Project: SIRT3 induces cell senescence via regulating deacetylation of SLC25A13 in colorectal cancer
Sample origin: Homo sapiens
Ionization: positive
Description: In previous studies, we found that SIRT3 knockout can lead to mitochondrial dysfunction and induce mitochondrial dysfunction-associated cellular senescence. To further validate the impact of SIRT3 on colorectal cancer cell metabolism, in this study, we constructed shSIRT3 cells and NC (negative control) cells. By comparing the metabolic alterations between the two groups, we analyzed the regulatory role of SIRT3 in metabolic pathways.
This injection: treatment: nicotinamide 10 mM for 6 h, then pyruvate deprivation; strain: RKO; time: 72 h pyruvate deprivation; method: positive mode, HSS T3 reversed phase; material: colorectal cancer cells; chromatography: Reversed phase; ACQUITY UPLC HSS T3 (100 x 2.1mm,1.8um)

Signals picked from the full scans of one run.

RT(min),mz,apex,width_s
3.87,77.0388,2.9e5,12
3.89,118.0648,3.6e5,10
3.89,171.0644,2.4e5,11
3.90,95.0492,3.8e6,19
3.90,121.0644,2.1e6,147
3.90,308.0793,1.1e6,23
3.90,167.1423,2.5e5,61
3.90,144.9576,2.4e5,6
3.92,140.0699,8.3e5,197
3.92,183.0771,6.1e5,9
3.92,363.1529,6.1e5,6
3.92,109.0646,5.3e5,14
3.92,313.1376,3.6e5,7
3.93,137.0591,8.5e5,67
3.93,103.0541,4.0e5,12
3.93,426.1482,2.7e5,9
3.95,154.0465,4.7e5,13
3.96,194.9789,2.7e5,126
3.97,85.0286,3.1e6,256
3.97,132.0762,4.6e5,62
3.97,156.1012,3.6e5,132
3.97,167.0807,3.2e5,124
3.97,200.0908,2.4e5,131
3.99,90.0551,3.2e6,76
3.99,103.0389,2.9e6,291
3.99,116.0703,2.9e6,285
3.99,344.1086,4.4e5,34
3.99,194.0803,2.5e5,86
3.99,227.1014,2.4e5,24
4.02,138.0543,2.6e6,51
4.02,252.8715,2.6e5,70
4.02,176.0909,2.6e5,23
4.03,117.0543,1.1e6,392
4.05,248.1479,2.9e5,12
4.08,226.1272,3.2e5,12
4.11,97.0648,9.1e5,390
4.12,125.0705,4.1e5,176
4.12,260.1591,2.6e5,18
4.14,204.1220,2.4e5,20
4.17,87.0636,6.9e5,25
4.17,424.0994,6.7e5,12
4.17,205.0632,6.1e5,17
4.19,270.1434,2.6e5,33
4.19,365.0474,2.4e5,17
4.25,264.1428,2.9e5,48
4.25,209.9631,2.6e5,10
4.27,332.0736,6.7e5,19
4.30,118.0860,3.1e6,244
4.31,169.0963,3.4e5,117
4.33,471.4597,2.4e5,16
4.34,131.0698,8.3e5,31
4.34,278.5710,7.7e5,10
4.36,247.9965,2.5e5,26
4.36,183.1007,2.4e5,136
4.38,150.0767,1.5e6,13
4.41,156.1376,3.6e5,19
4.43,215.1379,4.9e5,19
4.43,119.0893,2.4e5,105
4.44,113.0302,2.6e5,19
4.46,176.0367,8.1e5,26
4.46,424.0995,5.3e5,12
4.47,372.5429,8.2e5,30
4.47,281.0786,7.0e5,12
4.47,265.0838,2.7e5,9
4.49,97.0284,1.6e6,282
4.49,489.1438,1.1e6,12
4.49,457.4620,3.5e5,41
4.49,288.2014,3.2e5,7
4.50,267.0573,4.0e6,12
4.50,542.0547,1.0e6,6
4.50,96.0081,8.4e5,19
4.50,213.1222,6.0e5,59
4.50,114.0313,4.0e5,15
4.50,334.0074,3.0e5,17
4.50,341.9965,2.7e5,17
4.52,343.9918,4.0e6,17
4.52,347.0000,4.7e5,14
4.52,113.0385,3.3e5,9
4.52,95.0241,3.3e5,16
4.52,260.1590,3.3e5,12
4.52,578.0311,2.7e5,11
4.53,113.0308,3.9e5,7
4.53,329.0273,2.8e5,20
4.53,113.0707,2.8e5,122
4.53,362.0022,2.5e5,15
4.58,121.1008,2.6e5,136
4.62,84.0559,2.8e5,78
4.64,167.1059,2.7e5,134
4.65,322.0751,1.6e6,13
4.65,348.0684,7.2e5,31
4.65,322.1050,5.4e5,12
4.68,192.9785,2.8e5,126
4.70,90.0915,1.2e6,114
4.70,233.1483,2.9e5,14
4.71,129.0541,1.3e6,304
4.74,374.1189,2.8e5,38
4.77,163.0593,5.0e5,251
4.79,240.1078,4.8e5,16
4.79,88.0233,2.8e5,45
4.83,97.0077,3.5e5,139
